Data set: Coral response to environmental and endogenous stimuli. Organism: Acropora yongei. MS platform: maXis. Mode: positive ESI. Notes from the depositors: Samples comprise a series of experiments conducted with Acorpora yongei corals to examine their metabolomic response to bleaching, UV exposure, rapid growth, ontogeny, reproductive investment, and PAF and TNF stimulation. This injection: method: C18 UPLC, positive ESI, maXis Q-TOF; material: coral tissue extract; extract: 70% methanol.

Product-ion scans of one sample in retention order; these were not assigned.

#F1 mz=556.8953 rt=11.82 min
strong (>30%): 158.964 216.920 226.955
medium (5-30%): 148.962 150.135 150.932 200.952 218.917 227.956 254.028 270.977 294.938 301.761 311.284 336.925 351.181 357.158 369.188 382.335 434.895 554.896 555.266

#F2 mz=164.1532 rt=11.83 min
strong (>30%): 134.096 135.103 148.110
medium (5-30%): 98.872 105.069 107.076 118.063 120.079 121.092 132.084 133.835 134.882 136.103 146.097 149.119 149.143 150.124 151.097 162.111
weak (<5%): 136.992 138.096

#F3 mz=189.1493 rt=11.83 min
strong (>30%): 134.096 149.117
medium (5-30%): 91.050 119.071 134.167 135.098 136.110 144.083 145.093 147.102 148.112 150.124 158.094 159.099 160.087 160.109 174.107 174.139 175.128

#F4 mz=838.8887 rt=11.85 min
strong (>30%): 226.951 362.927 363.929 430.912 498.902
medium (5-30%): 158.966 174.941 197.972 200.961 282.995 294.940 336.920 353.047 361.128 380.958 431.914 437.201 499.916 564.881 566.889 634.851 634.893

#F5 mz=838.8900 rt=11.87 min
strong (>30%): 226.953 294.938 362.930 430.916 498.905
medium (5-30%): 90.982 158.965 173.075 227.956 270.980 287.116 295.945 363.934 428.961 431.920 432.915 459.895 495.155 499.904 566.889 567.901 638.747

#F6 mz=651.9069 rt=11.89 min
strong (>30%): 158.964 226.950
medium (5-30%): 135.001 219.104 242.925 243.941 244.928 244.969 265.962 294.934 310.000 310.841 310.947 311.948 343.219 362.929 394.892 401.964 404.907 475.279 540.897 648.552

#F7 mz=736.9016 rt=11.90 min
strong (>30%): 226.951 430.914
medium (5-30%): 115.083 158.962 193.149 227.955 243.941 294.937 326.913 352.897 396.889 397.911 413.265 420.892 447.928 462.870 464.891 498.903 530.866 551.425 594.851 599.861

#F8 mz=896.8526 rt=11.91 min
strong (>30%): 158.960 226.949 352.891
medium (5-30%): 106.956 271.113 307.139 354.896 362.928 369.229 401.935 404.913 420.891 421.895 422.886 447.911 448.509 488.865 488.916 498.906 540.888 560.882 811.469

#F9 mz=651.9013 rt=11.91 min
strong (>30%): 158.963 226.953
medium (5-30%): 197.978 200.948 216.926 242.927 243.940 265.970 268.968 294.271 294.939 311.321 311.924 313.203 362.927 378.919 405.935 472.898 489.888 595.812 628.719 649.434

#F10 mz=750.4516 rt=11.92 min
strong (>30%): 709.380 710.387 711.376
medium (5-30%): 106.946 158.963 159.971 200.949 202.953 216.920 226.952 243.940 244.992 283.993 361.154 430.919 439.146 455.354 477.353 545.342 599.918 634.811 712.379

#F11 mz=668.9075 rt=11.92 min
strong (>30%): 158.961 226.952 362.926 430.914
medium (5-30%): 197.986 200.951 227.950 259.913 265.964 294.936 295.938 329.245 350.165 394.892 397.244 446.891 463.883 533.206 566.893 605.640 665.566 666.551

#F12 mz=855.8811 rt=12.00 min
strong (>30%): 158.961 226.949 498.902
medium (5-30%): 135.000 196.145 227.952 242.933 243.944 245.956 294.944 362.921 362.946 378.917 407.131 422.889 430.917 487.411 514.887 514.988 515.876 516.928 583.873

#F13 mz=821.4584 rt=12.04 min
strong (>30%): 226.953 685.432 686.435
medium (5-30%): 129.984 135.003 159.966 161.129 181.021 336.931 352.892 360.099 362.926 414.995 420.890 485.143 488.860 517.910 546.139 566.903 598.870 687.439 730.934

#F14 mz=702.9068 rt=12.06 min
strong (>30%): 226.951 362.927
medium (5-30%): 158.965 227.953 228.951 294.940 363.929 430.913
weak (<5%): 364.928

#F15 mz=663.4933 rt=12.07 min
strong (>30%): 226.953 495.265 551.328 552.331 607.395 608.401
medium (5-30%): 200.951 217.011 218.921 237.095 265.970 306.135 310.935 320.871 393.292 420.898 430.928 496.260 498.275 501.733 509.017 643.819

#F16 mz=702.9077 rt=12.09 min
strong (>30%): 226.951
medium (5-30%): 158.963 227.955 294.939 362.923 363.925 430.910 701.405
weak (<5%): 225.076 295.942 699.409

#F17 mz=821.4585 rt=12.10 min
strong (>30%): 226.948 362.917 685.436
medium (5-30%): 158.962 161.110 174.046 240.064 265.962 352.881 376.927 381.306 430.908 556.853 566.892 571.926 638.893 666.819 675.310 686.432 687.445 787.809 812.827

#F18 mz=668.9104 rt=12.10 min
strong (>30%): 226.951 362.922
medium (5-30%): 158.962 159.961 244.905 251.116 326.891 328.883 366.907 396.879 430.913 431.919 447.900 498.914 514.720 552.345 566.887 599.337 635.864 655.851 666.418 666.767

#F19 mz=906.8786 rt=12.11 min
strong (>30%): 226.951 294.938 362.924 430.914 498.902 499.908 566.887
medium (5-30%): 153.053 158.960 243.941 344.077 429.929 430.975 431.915 472.892 500.904 528.891 567.900 635.899 681.813 702.867 703.892

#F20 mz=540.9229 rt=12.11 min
strong (>30%): 200.953
medium (5-30%): 107.975 128.956 129.987 132.987 135.002 158.964 174.957 175.958 197.975 226.953 227.949 242.932 243.941 256.227 268.936 270.992 282.279 310.935 311.146 539.300 539.374

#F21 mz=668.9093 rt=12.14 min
strong (>30%): 226.952 362.927 430.918
medium (5-30%): 90.982 111.081 158.961 201.952 227.953 264.931 273.176 363.921 394.918 404.925 431.934 448.945 492.899 498.902 530.864 531.887 566.888 568.902 633.466

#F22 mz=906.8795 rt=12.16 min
strong (>30%): 226.953 362.927 430.914 498.904
medium (5-30%): 158.981 221.173 241.111 243.940 363.939 365.929 379.926 420.887 431.923 432.930 474.935 499.911 556.870 566.738 566.891 568.897 634.896 702.856

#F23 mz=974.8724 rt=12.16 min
strong (>30%): 226.951 294.936 362.925 430.915 498.907 566.891 634.881 702.867
medium (5-30%): 158.963 227.955 242.926 311.139 365.164 434.896 488.889 499.918 500.923 567.887 611.917 634.266 780.617 868.912

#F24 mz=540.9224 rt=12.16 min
strong (>30%): 200.952
medium (5-30%): 120.987 129.989 135.001 158.959 161.018 196.101 226.954 256.954 265.967 267.961 269.073 270.986 278.152 300.904 355.051 362.920 380.422 402.946 404.902 473.293 539.273

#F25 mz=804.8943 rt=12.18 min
strong (>30%): 226.950 379.929 430.916
medium (5-30%): 158.962 273.073 294.945 326.897 336.942 352.893 362.925 364.939 406.950 469.916 499.898 532.895 534.900 600.876 603.048 634.880 635.870 762.814 770.857

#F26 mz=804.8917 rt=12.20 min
strong (>30%): 226.953
medium (5-30%): 200.963 242.941 252.902 270.969 362.934 370.983 401.941 404.913 430.913 460.999 479.103 498.893 599.286 604.907 613.572 634.887 648.565 695.040 733.572 770.846 802.712

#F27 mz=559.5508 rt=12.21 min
strong (>30%): 158.963 216.924 226.952 298.915 366.911 443.935
medium (5-30%): 175.951 200.954 207.060 218.920 230.927 276.938 287.243 288.154 297.118 305.262 327.039 336.165 336.935 343.126 381.311 557.386

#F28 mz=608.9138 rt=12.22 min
strong (>30%): 200.953 226.952 265.962
medium (5-30%): 135.003 153.050 158.962 200.994 243.938 266.949 268.939 270.993 276.938 311.287 311.926 336.933 338.981 368.886 394.343 406.012 410.165 543.301 607.384

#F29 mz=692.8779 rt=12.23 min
strong (>30%): 158.963 226.951 354.895
medium (5-30%): 107.090 135.003 216.922 218.918 268.967 284.984 294.940 309.285 311.287 344.861 352.909 362.930 421.896 422.886 430.912 435.274 441.064 473.904 540.892

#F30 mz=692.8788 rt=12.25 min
strong (>30%): 216.920 226.952
medium (5-30%): 105.957 158.965 197.970 212.103 221.077 227.947 270.974 272.923 272.989 294.945 295.160 336.930 352.898 362.932 381.294 404.923 420.885 451.268 493.125 571.873
